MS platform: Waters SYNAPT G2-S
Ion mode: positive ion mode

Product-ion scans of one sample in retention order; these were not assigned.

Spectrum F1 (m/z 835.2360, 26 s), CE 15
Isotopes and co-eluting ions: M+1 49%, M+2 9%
{"peaks": [[147.0657,29],[207.0339,32],[221.0841,57],[223.0754,16],[266.9947,19],[267.0013,21],[267.9990,18],[268.9968,29],[281.0473,37],[281.0555,36],[283.0458,32],[283.0563,16],[328.9579,14],[343.0155,37],[355.0680,89],[356.0652,29],[356.0740,25],[356.0807,17],[357.0674,100],[358.0648,34],[810.6053,20],[835.2435,24]]}

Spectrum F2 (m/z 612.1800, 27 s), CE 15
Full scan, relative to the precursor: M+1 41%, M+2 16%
{"peaks": [[147.0635,27],[221.0837,97],[222.0872,25],[223.0798,49],[266.9951,36],[267.0032,43],[267.9994,59],[268.9913,30],[281.0497,42],[282.0500,53],[283.0481,32],[284.0561,22],[355.0682,80],[355.0743,36],[356.0682,67],[357.0681,100],[358.0666,24],[400.9855,23],[401.9919,49],[402.9887,37],[460.0447,27],[529.5316,24]]}

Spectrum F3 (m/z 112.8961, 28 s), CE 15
{"peaks": [[103.1043,70],[105.2176,70],[105.5295,100],[108.9240,70]]}

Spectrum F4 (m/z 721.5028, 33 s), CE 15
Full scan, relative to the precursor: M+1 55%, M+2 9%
{"peaks": [[112.8945,57],[141.9142,22],[245.1207,25],[262.7549,35],[266.8092,30],[290.7996,47],[322.7113,24],[371.1295,23],[396.3217,35],[401.1079,30],[451.7373,31],[490.8971,30],[495.8048,30],[504.8266,24],[559.8842,41],[596.3232,24],[621.7139,25],[635.9354,31],[668.8904,26],[694.5959,56],[704.2913,26],[721.5055,100]]}

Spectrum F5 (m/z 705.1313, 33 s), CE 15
{"peaks": [[100.9222,57],[112.8947,10],[176.8726,8],[227.2022,9],[255.2839,6],[262.8996,7],[311.2857,6],[334.3507,7],[358.8162,8],[419.1415,7],[426.8651,9],[431.1150,6],[436.6803,8],[469.4193,7],[503.5912,6],[551.4958,8],[552.5125,6],[565.3521,7],[603.3361,15],[612.2797,6],[616.5597,6],[705.1309,100]]}

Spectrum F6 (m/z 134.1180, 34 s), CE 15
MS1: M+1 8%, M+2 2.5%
{"peaks": [[107.0606,90],[111.4273,100],[134.1210,90]]}

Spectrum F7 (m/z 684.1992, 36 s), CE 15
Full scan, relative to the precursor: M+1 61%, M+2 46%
{"peaks": [[147.0656,20],[207.0323,41],[208.0326,4],[221.0833,41],[225.0432,11],[266.9984,34],[268.0032,5],[281.0515,29],[282.0527,5],[324.9868,12],[341.0173,100],[342.0180,27],[343.0154,18],[344.0097,5],[355.0701,47],[356.0728,14],[357.0658,6],[400.9818,9],[429.0872,44],[430.0899,20],[431.0874,11],[684.2003,11]]}

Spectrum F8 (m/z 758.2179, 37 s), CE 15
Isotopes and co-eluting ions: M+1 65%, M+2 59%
{"peaks": [[147.0653,25],[207.0320,25],[221.0848,26],[222.0870,7],[266.9987,11],[268.0010,6],[281.0505,100],[282.0504,20],[283.0448,6],[283.0519,6],[326.9687,17],[327.9666,5],[341.0173,42],[342.0169,9],[343.0147,9],[355.0659,22],[415.0351,17],[416.0374,5],[429.0858,12],[430.0873,6],[503.1092,8],[758.2199,12]]}

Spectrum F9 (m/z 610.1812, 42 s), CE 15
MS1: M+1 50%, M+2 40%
{"peaks": [[147.0663,32],[148.0667,6],[207.0315,8],[221.0835,40],[222.0884,6],[223.0814,7],[266.9974,64],[267.9948,8],[268.0033,10],[268.9949,8],[281.0504,40],[282.0492,8],[283.0489,6],[326.9653,12],[355.0682,100],[356.0683,33],[357.0592,7],[357.0704,7],[400.9841,19],[401.9848,9],[402.9802,6],[610.1723,6]]}

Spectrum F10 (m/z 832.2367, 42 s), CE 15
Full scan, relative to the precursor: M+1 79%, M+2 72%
{"peaks": [[147.0652,12],[207.0315,16],[208.0341,5],[221.0843,41],[222.0889,6],[266.9992,28],[268.0022,5],[281.0511,64],[282.0485,11],[282.0571,6],[283.0514,5],[326.9679,9],[341.0156,25],[342.0128,5],[355.0694,100],[356.0684,30],[356.0764,11],[357.0667,17],[400.9775,6],[415.0334,11],[416.0341,6],[832.2458,5]]}

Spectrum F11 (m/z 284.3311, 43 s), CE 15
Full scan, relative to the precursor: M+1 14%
{"peaks": [[112.1096,5],[132.0900,3],[138.0925,3],[144.0643,3],[148.0741,3],[159.0721,3],[171.0909,3],[179.1156,4],[185.1350,3],[196.9791,3],[213.1281,3],[224.1199,3],[225.0992,3],[226.0186,4],[241.9508,3],[242.2483,3],[250.9844,4],[255.2490,4],[268.3030,3],[268.9963,3],[269.1772,4],[284.3292,100]]}

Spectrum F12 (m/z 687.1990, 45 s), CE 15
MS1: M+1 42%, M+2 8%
{"peaks": [[147.0661,27],[149.0629,21],[207.0309,67],[209.0246,46],[221.0861,78],[222.0863,44],[267.0010,32],[267.9994,45],[268.9976,23],[282.0533,19],[341.0160,100],[342.0190,69],[342.0278,30],[343.0154,87],[355.0727,48],[356.0710,34],[357.0668,27],[402.9835,27],[429.0888,49],[430.0875,19],[431.0856,86],[432.0858,49]]}

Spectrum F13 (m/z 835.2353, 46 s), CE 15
{"peaks": [[112.8968,20],[147.0658,41],[148.0649,26],[207.0323,23],[208.0309,19],[221.0830,48],[223.0814,36],[266.9977,37],[268.0003,27],[281.0519,100],[282.0489,43],[283.0488,62],[284.0511,21],[328.9675,24],[343.0179,21],[344.0124,21],[355.0693,57],[356.0701,45],[357.0635,86],[357.0767,24],[358.0654,20],[359.0700,21]]}

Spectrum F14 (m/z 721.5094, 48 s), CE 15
{"peaks": [[112.8964,71],[112.9856,28],[114.8939,100],[139.9154,55],[153.0947,36],[176.8734,35],[222.1382,32],[247.2006,34],[290.2530,26],[293.8152,69],[295.9778,29],[296.8922,65],[310.3109,23],[459.1189,26],[499.1553,23],[572.1306,32],[603.3224,28],[647.2594,36],[650.1154,28],[703.4761,25],[711.0437,24],[721.5021,53]]}

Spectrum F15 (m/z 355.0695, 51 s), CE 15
{"peaks": [[157.0890,19],[178.0117,15],[178.9656,13],[186.1027,10],[194.1184,12],[206.9917,10],[222.9356,19],[224.9320,12],[234.1699,9],[235.8411,8],[247.7316,16],[250.9608,26],[250.9688,39],[252.9625,15],[266.9983,100],[281.8990,9],[310.3135,14],[314.2861,11],[324.9769,29],[331.2617,11],[339.1811,31],[355.0651,15]]}

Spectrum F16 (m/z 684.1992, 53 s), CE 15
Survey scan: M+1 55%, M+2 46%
{"peaks": [[147.0658,25],[148.0671,7],[207.0320,47],[221.0855,48],[266.9986,23],[281.0510,22],[324.9838,11],[341.0172,100],[342.0174,39],[343.0121,14],[343.0192,11],[355.0641,25],[355.0724,20],[356.0704,14],[400.9809,8],[400.9890,13],[429.0854,42],[429.0923,19],[430.0834,18],[431.0837,15],[432.0836,7],[684.2003,15]]}

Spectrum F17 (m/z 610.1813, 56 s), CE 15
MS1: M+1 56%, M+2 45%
{"peaks": [[147.0672,20],[148.0666,7],[149.0434,6],[177.1507,6],[221.0840,49],[222.0822,8],[265.0214,6],[266.9981,58],[267.9924,9],[268.0040,7],[268.9991,14],[281.0503,49],[282.0497,15],[283.0480,7],[285.0095,8],[355.0696,100],[356.0652,26],[356.0729,25],[357.0676,21],[400.9810,33],[402.9834,12],[610.1877,10]]}

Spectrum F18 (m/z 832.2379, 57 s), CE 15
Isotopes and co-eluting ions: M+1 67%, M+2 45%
{"peaks": [[112.8956,5],[147.0632,10],[147.0678,8],[149.0456,6],[207.0328,16],[208.0331,5],[221.0844,46],[222.0835,5],[266.9984,34],[267.9962,4],[268.9950,5],[281.0506,71],[282.0518,19],[326.9639,9],[341.0176,24],[342.0113,5],[355.0688,100],[356.0700,26],[357.0674,10],[400.9826,10],[415.0378,9],[832.2381,15]]}

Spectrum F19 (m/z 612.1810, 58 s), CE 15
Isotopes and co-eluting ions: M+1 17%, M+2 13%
{"peaks": [[147.0663,48],[221.0855,90],[223.0828,65],[266.9937,36],[267.0022,68],[267.9952,36],[268.0018,56],[268.9937,63],[281.0516,69],[282.0509,77],[283.0480,53],[326.9643,40],[355.0667,100],[355.0778,55],[356.0681,43],[357.0605,84],[357.0713,51],[358.0675,35],[400.9782,36],[402.9709,29],[403.9774,28],[489.5397,33]]}

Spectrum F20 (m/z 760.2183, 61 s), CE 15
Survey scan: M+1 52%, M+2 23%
{"peaks": [[147.0656,32],[207.0307,23],[221.0842,16],[221.0898,9],[266.9980,11],[281.0521,100],[282.0468,19],[282.0534,36],[283.0464,41],[324.9821,8],[326.9645,18],[327.9683,12],[341.0215,18],[342.0175,31],[343.0146,20],[355.0722,11],[356.0690,14],[415.0382,10],[429.0861,9],[431.0857,11],[506.1155,8],[760.2180,22]]}

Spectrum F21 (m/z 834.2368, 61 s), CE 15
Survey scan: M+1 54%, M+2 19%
{"peaks": [[147.0669,15],[148.0679,7],[207.0294,26],[221.0820,22],[221.0872,25],[222.0827,9],[267.0007,41],[281.0510,64],[282.0505,36],[283.0465,25],[326.9667,12],[327.9688,8],[341.0182,25],[342.0211,11],[343.0134,9],[355.0689,100],[356.0688,59],[357.0652,32],[358.0729,17],[401.9850,9],[430.0856,12],[834.2457,12]]}

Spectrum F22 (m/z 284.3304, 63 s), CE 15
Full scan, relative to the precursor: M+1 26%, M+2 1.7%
{"peaks": [[106.9596,2],[110.0950,4],[144.0972,4],[160.0856,3],[160.0929,3],[164.1076,2],[177.9823,4],[178.9685,2],[184.9566,2],[201.0790,3],[204.9960,2],[212.0858,2],[224.9172,3],[225.1352,2],[229.1703,3],[250.1384,2],[256.2676,4],[266.9949,7],[268.0022,5],[268.9951,3],[272.1479,2],[284.3308,100]]}

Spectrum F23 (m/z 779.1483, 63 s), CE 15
{"peaks": [[112.8991,20],[117.0917,12],[178.8669,11],[188.8222,10],[197.1349,11],[226.0052,12],[375.9856,12],[386.1931,9],[387.0991,15],[445.8971,11],[457.1962,11],[467.9530,14],[472.5713,9],[474.8101,9],[499.1573,16],[500.7866,20],[509.4485,26],[549.3783,28],[708.4469,11],[730.5022,16],[769.1329,12],[779.1461,100]]}

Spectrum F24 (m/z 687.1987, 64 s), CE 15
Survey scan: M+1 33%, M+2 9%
{"peaks": [[112.8975,51],[147.0639,38],[149.0435,27],[207.0334,41],[208.0315,30],[209.0316,30],[221.0851,40],[267.0037,29],[267.9982,28],[268.9960,50],[269.9955,28],[281.0498,40],[283.0464,34],[341.0153,100],[342.0162,93],[343.0116,88],[343.0236,82],[344.0168,39],[355.0710,31],[430.0809,33],[431.0830,35],[687.1899,24]]}

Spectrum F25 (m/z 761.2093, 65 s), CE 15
{"peaks": [[114.8946,11],[147.0643,39],[221.0853,49],[223.0793,17],[281.0511,100],[282.0500,66],[283.0411,35],[283.0524,23],[328.9627,24],[341.0134,38],[342.0121,14],[342.0275,11],[343.0152,35],[356.0717,10],[357.0723,13],[415.0320,11],[416.0358,20],[417.0253,12],[430.0938,15],[432.0894,11],[505.1065,17],[761.2115,15]]}

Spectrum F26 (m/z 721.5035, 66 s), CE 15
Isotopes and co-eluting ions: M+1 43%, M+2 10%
{"peaks": [[112.8923,18],[112.8978,57],[160.9048,26],[182.9637,100],[216.1690,25],[268.2636,31],[289.7796,17],[320.8867,21],[324.1817,17],[331.0886,32],[339.3239,39],[340.6914,18],[372.1104,22],[385.9475,64],[408.9870,20],[446.2502,18],[599.4037,18],[619.4849,33],[642.4753,47],[668.3289,39],[676.4953,26],[716.3861,24]]}

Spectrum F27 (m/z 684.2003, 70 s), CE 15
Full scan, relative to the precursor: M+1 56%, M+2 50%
{"peaks": [[147.0635,12],[147.0676,10],[207.0300,21],[207.0364,11],[208.0327,10],[221.0854,41],[222.0840,8],[266.9987,29],[281.0497,23],[324.9830,9],[341.0164,100],[342.0151,25],[343.0162,24],[355.0684,31],[356.0676,12],[357.0675,10],[400.9845,11],[401.9860,8],[429.0881,41],[430.0831,9],[430.0907,16],[684.1976,13]]}

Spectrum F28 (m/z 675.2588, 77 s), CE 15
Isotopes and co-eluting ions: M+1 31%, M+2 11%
{"peaks": [[189.8335,1],[337.0226,1],[393.0935,1],[525.1780,1],[581.2374,1],[581.2508,1],[637.2905,1],[637.3004,2],[675.2585,100]]}

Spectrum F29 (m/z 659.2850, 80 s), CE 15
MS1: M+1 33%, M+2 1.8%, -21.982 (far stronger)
{"peaks": [[100.0527,10],[112.8943,22],[121.1023,10],[133.0991,9],[251.0470,13],[287.0079,10],[298.2096,12],[317.1381,11],[325.3152,12],[327.0779,26],[327.0850,23],[383.1392,30],[383.1470,18],[395.3647,9],[439.2043,92],[491.2677,10],[495.2606,84],[495.2703,38],[551.3247,67],[607.3883,26],[644.4547,10],[659.2873,100]]}

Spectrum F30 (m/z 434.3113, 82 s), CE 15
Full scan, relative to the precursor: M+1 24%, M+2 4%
{"peaks": [[123.0906,76],[145.1056,58],[147.1210,40],[150.1320,38],[154.0744,49],[188.1626,82],[192.1442,37],[206.1929,40],[224.0808,38],[256.0779,41],[260.1361,41],[297.0415,42],[300.1288,42],[326.0074,42],[359.2103,61],[376.2523,100],[377.2561,39],[377.2624,36],[384.9577,48],[399.0055,45],[405.7656,87],[434.3137,56]]}

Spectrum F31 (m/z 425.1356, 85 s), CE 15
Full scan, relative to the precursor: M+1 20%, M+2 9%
{"peaks": [[105.0697,4],[109.1007,6],[117.1573,4],[124.0648,5],[127.0722,5],[147.0621,4],[150.8771,6],[169.0992,9],[177.8468,4],[219.0656,4],[227.8322,7],[256.1095,4],[309.2812,4],[312.2978,5],[323.9989,4],[324.3242,6],[324.9836,5],[349.9697,4],[353.0915,4],[384.9948,4],[407.3263,5],[425.1346,100]]}

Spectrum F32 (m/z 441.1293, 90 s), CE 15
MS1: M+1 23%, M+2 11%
{"peaks": [[130.0536,71],[134.0488,61],[136.0922,87],[141.0691,61],[152.2005,71],[155.0179,75],[212.0191,56],[215.2414,61],[223.9883,79],[254.2555,100],[275.9468,59],[311.1461,79],[324.9278,85],[340.1125,95],[372.8452,54],[373.2832,59],[411.7004,54],[412.1806,61],[417.1614,54],[425.3485,64],[428.7267,77],[438.3950,57]]}

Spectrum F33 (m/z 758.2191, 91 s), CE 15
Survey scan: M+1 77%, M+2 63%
{"peaks": [[147.0652,24],[207.0279,6],[207.0334,15],[221.0785,5],[221.0839,18],[222.0865,6],[266.9977,8],[281.0508,100],[282.0505,23],[283.0457,9],[324.9855,5],[326.9629,12],[327.9653,7],[341.0165,51],[342.0180,11],[343.0123,5],[355.0714,21],[415.0330,16],[416.0330,5],[429.0880,12],[503.1071,9],[758.2178,14]]}

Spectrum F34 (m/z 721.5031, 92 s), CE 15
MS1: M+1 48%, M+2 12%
{"peaks": [[112.8956,100],[121.0995,80],[133.0839,41],[134.0963,61],[160.9041,67],[184.0718,45],[195.0355,41],[227.2005,67],[233.0847,41],[234.1431,55],[253.1929,44],[310.3651,59],[320.3408,47],[341.9877,43],[343.0614,72],[347.7369,51],[371.2282,55],[545.0532,48],[655.3196,73],[660.4736,53],[688.1329,81],[717.1789,45]]}

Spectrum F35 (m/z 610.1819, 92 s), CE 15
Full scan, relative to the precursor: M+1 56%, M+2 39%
{"peaks": [[147.0660,22],[207.0310,9],[221.0842,42],[222.0861,10],[250.9679,6],[266.9990,62],[267.9977,11],[268.9966,22],[281.0482,29],[281.0551,22],[282.0496,8],[282.0560,8],[326.9695,10],[355.0689,100],[356.0687,39],[357.0616,13],[357.0742,8],[400.9807,21],[401.9759,6],[401.9872,8],[402.9828,6],[610.1774,10]]}

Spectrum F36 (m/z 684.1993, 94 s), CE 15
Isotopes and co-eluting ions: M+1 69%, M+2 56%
{"peaks": [[147.0659,17],[207.0313,28],[208.0318,7],[221.0839,34],[266.9962,22],[281.0456,7],[281.0513,21],[282.0536,5],[324.9838,11],[325.9879,6],[341.0169,100],[342.0152,14],[342.0238,7],[343.0150,14],[355.0689,28],[356.0678,9],[357.0678,10],[400.9821,7],[401.9811,6],[429.0870,42],[430.0864,22],[431.0844,12]]}

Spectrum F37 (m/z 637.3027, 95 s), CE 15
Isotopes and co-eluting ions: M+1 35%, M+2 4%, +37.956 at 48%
{"peaks": [[147.1151,24],[175.0143,6],[227.0488,8],[239.0483,7],[255.2310,6],[260.9928,15],[283.2647,19],[337.0215,100],[338.0297,7],[393.0855,43],[413.0565,9],[469.1086,17],[469.1240,9],[525.1768,87],[525.1890,39],[526.1735,5],[526.1813,13],[581.2343,98],[581.2477,81],[582.2350,28],[582.2513,30],[637.2957,40]]}

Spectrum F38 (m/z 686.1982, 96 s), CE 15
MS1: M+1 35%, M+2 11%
{"peaks": [[147.0656,14],[207.0307,52],[208.0339,20],[221.0856,18],[266.9971,14],[267.9998,14],[282.0545,14],[341.0166,100],[342.0156,47],[342.0245,20],[343.0156,68],[343.0269,14],[344.0193,12],[355.0717,19],[356.0651,17],[357.0663,19],[400.9863,13],[429.0826,26],[430.0862,26],[431.0779,12],[431.0905,21],[686.2025,25]]}

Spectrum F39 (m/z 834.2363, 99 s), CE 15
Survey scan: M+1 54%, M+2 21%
{"peaks": [[147.0668,54],[148.0651,14],[207.0328,37],[209.0289,16],[221.0809,24],[221.0863,55],[266.9993,38],[281.0429,19],[281.0508,65],[282.0513,73],[283.0492,39],[326.9692,15],[341.0179,23],[342.0193,15],[343.0169,22],[355.0608,26],[355.0689,100],[356.0695,100],[357.0672,54],[415.0372,20],[417.0271,14],[834.2305,22]]}

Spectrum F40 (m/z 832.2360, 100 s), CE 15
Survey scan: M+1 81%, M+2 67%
{"peaks": [[147.0658,16],[207.0307,14],[221.0847,68],[222.0860,10],[266.9997,38],[268.0020,15],[281.0503,95],[282.0547,23],[283.0508,7],[326.9635,6],[326.9705,9],[341.0156,45],[355.0691,100],[356.0692,38],[356.0772,11],[357.0636,10],[357.0717,11],[400.9818,10],[415.0361,14],[429.0932,14],[503.1054,6],[832.2338,8]]}

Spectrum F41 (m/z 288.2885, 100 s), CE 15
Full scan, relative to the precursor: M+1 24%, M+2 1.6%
{"peaks": [[135.0883,49],[137.0579,83],[137.0690,100],[138.0767,52],[159.0686,55],[167.9944,49],[174.1889,49],[196.1145,47],[198.1150,53],[201.0613,83],[201.1034,75],[213.1104,51],[224.0800,47],[226.2551,53],[231.1740,55],[234.1030,57],[250.9670,55],[253.2139,91],[260.2013,83],[271.2861,55],[273.1791,49],[273.1973,47]]}

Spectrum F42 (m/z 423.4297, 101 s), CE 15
{"peaks": [[108.0808,32],[152.1061,30],[172.1414,34],[211.1476,29],[214.1007,42],[216.1425,47],[247.0785,44],[277.2293,36],[284.2890,35],[309.3025,47],[312.3295,33],[315.2584,29],[322.3139,32],[324.3264,100],[337.1479,29],[349.1471,39],[353.2367,35],[363.1337,29],[366.1903,35],[404.9821,29],[406.2917,38],[409.2506,36]]}

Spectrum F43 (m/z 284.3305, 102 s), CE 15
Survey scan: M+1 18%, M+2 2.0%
{"peaks": [[240.2294,2],[284.3306,100]]}

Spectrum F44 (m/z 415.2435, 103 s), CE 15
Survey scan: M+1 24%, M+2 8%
{"peaks": [[119.0820,21],[133.1005,35],[135.0065,100],[136.0084,19],[145.1019,28],[149.0235,24],[151.1488,28],[153.1317,31],[177.0593,28],[253.1653,20],[271.1424,22],[326.9608,43],[326.9685,45],[327.9644,34],[340.2167,30],[341.1757,20],[345.1895,28],[359.2808,21],[384.4444,24],[399.2935,20],[401.2461,30],[415.2433,40]]}

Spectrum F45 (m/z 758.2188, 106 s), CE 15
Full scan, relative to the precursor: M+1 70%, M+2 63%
{"peaks": [[147.0663,24],[207.0331,18],[221.0817,16],[221.0869,12],[266.9984,10],[281.0511,100],[282.0466,9],[282.0531,11],[283.0455,7],[283.0530,8],[326.9653,10],[341.0149,21],[341.0214,9],[342.0172,15],[343.0133,5],[355.0692,18],[415.0368,9],[416.0359,8],[429.0868,9],[431.0856,5],[503.1081,8],[758.2119,7]]}

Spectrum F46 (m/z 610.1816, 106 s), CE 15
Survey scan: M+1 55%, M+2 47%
{"peaks": [[147.0658,28],[149.0463,12],[207.0312,11],[221.0831,39],[222.0880,13],[250.9687,8],[265.0205,14],[266.9989,66],[268.0004,11],[268.9929,18],[281.0486,71],[282.0494,15],[283.0516,12],[326.9663,11],[327.9611,8],[355.0690,100],[356.0659,11],[356.0744,17],[357.0660,19],[400.9832,33],[401.9866,15],[610.1823,7]]}

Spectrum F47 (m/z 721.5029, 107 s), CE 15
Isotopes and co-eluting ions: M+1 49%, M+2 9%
{"peaks": [[112.8969,62],[113.0566,38],[113.1253,28],[121.0669,36],[140.1077,29],[193.0336,35],[248.7994,37],[291.2198,39],[299.8364,36],[339.1562,29],[390.2666,40],[407.7093,43],[432.5114,32],[444.7396,30],[495.6738,40],[521.5141,46],[538.3970,38],[664.9812,53],[667.5667,36],[686.2521,76],[721.4941,100],[721.5104,73]]}

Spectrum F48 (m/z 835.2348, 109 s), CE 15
{"peaks": [[184.0727,28],[221.0837,69],[221.0903,12],[222.0830,17],[223.0790,16],[266.9924,18],[268.9959,26],[273.2195,12],[281.0461,30],[281.0550,21],[282.0457,12],[282.0536,25],[283.0493,47],[284.0461,12],[327.9621,13],[328.9651,12],[341.0180,32],[355.0667,58],[356.0683,60],[357.0650,100],[403.9884,13],[431.0810,13]]}

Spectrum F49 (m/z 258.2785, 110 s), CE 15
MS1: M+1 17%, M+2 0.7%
{"peaks": [[107.0877,9],[143.1391,10],[145.1771,13],[146.0627,13],[147.0755,11],[148.9550,9],[168.9476,11],[170.1708,13],[185.9812,11],[188.8407,9],[213.1192,11],[223.9983,17],[226.9546,11],[231.1563,15],[231.9612,11],[233.2544,9],[240.0719,9],[240.2663,26],[240.2724,11],[245.1619,9],[246.1954,10],[258.2768,100]]}

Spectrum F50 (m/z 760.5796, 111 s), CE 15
{"peaks": [[125.0000,4],[147.0672,5],[149.0452,3],[184.0729,100],[185.0772,7],[207.0316,4],[221.0838,6],[266.9991,2],[281.0459,3],[281.0542,7],[282.0468,3],[282.0548,5],[283.0467,9],[341.0158,6],[342.0170,7],[343.0125,4],[344.0125,4],[357.0623,3],[417.0377,3],[431.0820,3],[505.1046,3],[760.5804,20]]}

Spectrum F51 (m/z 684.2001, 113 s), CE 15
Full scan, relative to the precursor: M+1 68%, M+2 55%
{"peaks": [[147.0664,20],[207.0330,50],[209.0269,13],[221.0829,38],[262.7511,42],[266.9979,34],[268.0017,12],[281.0499,43],[282.0512,15],[324.9790,10],[324.9889,11],[341.0166,100],[342.0164,41],[343.0152,34],[355.0690,37],[400.9804,14],[412.0099,16],[429.0873,71],[430.0912,11],[431.0845,12],[613.2261,13],[684.1988,23]]}

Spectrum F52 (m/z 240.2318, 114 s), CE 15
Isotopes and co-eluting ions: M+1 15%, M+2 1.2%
{"peaks": [[100.0948,11],[109.0998,9],[110.0752,9],[110.0826,10],[117.8542,10],[123.0944,8],[141.1463,9],[148.0757,8],[152.8572,13],[153.9759,13],[154.8590,15],[161.0594,8],[171.9868,14],[172.1087,11],[187.1207,11],[208.7595,11],[209.7531,9],[213.7638,8],[214.1430,9],[221.1653,10],[223.7616,10],[240.2319,100]]}

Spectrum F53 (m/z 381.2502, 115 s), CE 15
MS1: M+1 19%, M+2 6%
{"peaks": [[114.0256,23],[133.1036,33],[181.1275,24],[182.1526,32],[188.1070,21],[226.8464,36],[234.8301,35],[237.1465,26],[240.2256,33],[240.2352,66],[241.2369,100],[243.2118,23],[281.2017,25],[291.0504,29],[292.2148,23],[305.7234,24],[323.2361,36],[343.0109,28],[364.1784,26],[369.8556,24],[371.1422,33],[381.2532,56]]}

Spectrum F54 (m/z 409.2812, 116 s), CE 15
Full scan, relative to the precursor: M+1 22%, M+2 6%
{"peaks": [[105.0669,20],[121.0637,22],[126.1303,34],[180.1013,20],[194.1287,34],[209.1049,24],[210.1061,25],[248.0865,22],[262.1146,23],[266.1594,19],[266.2331,22],[286.1652,22],[288.9290,100],[293.0715,21],[310.3078,27],[324.3200,47],[327.0745,33],[337.3140,30],[346.2281,22],[374.6940,22],[386.3466,25],[393.0797,20]]}

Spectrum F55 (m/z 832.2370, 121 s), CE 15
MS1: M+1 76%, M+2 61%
{"peaks": [[147.0621,7],[147.0683,8],[207.0318,20],[221.0818,17],[221.0866,31],[266.9993,28],[281.0500,57],[282.0497,13],[282.0574,7],[283.0481,10],[295.1049,7],[326.9624,8],[327.9672,6],[341.0169,27],[342.0184,10],[355.0694,100],[356.0676,23],[357.0681,17],[400.9810,9],[415.0332,9],[429.0857,7],[832.2383,9]]}

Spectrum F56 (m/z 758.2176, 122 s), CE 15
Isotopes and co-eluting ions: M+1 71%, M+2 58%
{"peaks": [[147.0661,27],[207.0293,13],[207.0356,11],[221.0842,35],[266.9947,8],[267.0011,8],[281.0507,100],[282.0510,16],[283.0491,12],[309.1187,24],[326.9593,8],[326.9665,20],[341.0118,20],[341.0184,49],[343.0168,12],[355.0679,20],[415.0349,18],[429.0847,8],[430.0913,10],[503.1025,12],[504.1034,11],[758.2144,12]]}

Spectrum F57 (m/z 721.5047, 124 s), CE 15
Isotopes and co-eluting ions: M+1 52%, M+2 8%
{"peaks": [[100.1136,19],[124.1110,19],[125.0023,28],[165.9330,31],[203.1828,22],[223.1275,42],[243.2322,22],[285.1559,25],[360.8775,27],[436.2382,43],[475.1582,31],[493.2378,21],[548.2108,22],[576.4553,28],[578.6639,19],[584.0306,29],[588.9677,19],[634.1013,29],[661.4020,23],[706.5690,19],[713.9385,36],[721.5024,100]]}

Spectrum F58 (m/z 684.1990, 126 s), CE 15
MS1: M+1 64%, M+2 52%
{"peaks": [[147.0658,23],[207.0326,24],[208.0334,7],[221.0833,32],[266.9990,32],[267.9972,5],[281.0458,9],[281.0515,10],[282.0547,7],[324.9846,9],[341.0174,100],[342.0182,39],[343.0136,23],[355.0711,27],[357.0677,7],[400.9801,10],[429.0880,50],[430.0888,18],[430.0979,5],[431.0887,11],[661.4482,6],[684.1896,8]]}

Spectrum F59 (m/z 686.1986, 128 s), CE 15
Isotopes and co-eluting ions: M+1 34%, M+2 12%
{"peaks": [[147.0674,35],[207.0326,38],[221.0827,32],[223.0834,18],[266.9951,28],[267.0005,18],[267.9970,20],[281.0480,28],[341.0147,100],[341.0223,26],[342.0173,87],[343.0136,38],[343.0232,31],[344.0201,26],[345.0166,16],[355.0663,32],[356.0725,33],[400.9863,25],[402.9780,18],[430.0896,50],[431.0854,52],[686.2046,24]]}

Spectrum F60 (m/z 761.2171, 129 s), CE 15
{"peaks": [[147.0658,51],[207.0298,24],[207.0359,29],[208.0320,42],[209.0278,21],[221.0866,17],[222.0870,26],[223.0794,16],[266.9999,17],[281.0486,100],[282.0486,41],[282.0559,30],[283.0452,51],[283.0540,16],[326.9610,18],[329.9611,15],[341.0220,42],[342.0157,21],[343.0097,17],[355.0680,18],[357.0749,14],[432.0870,14]]}
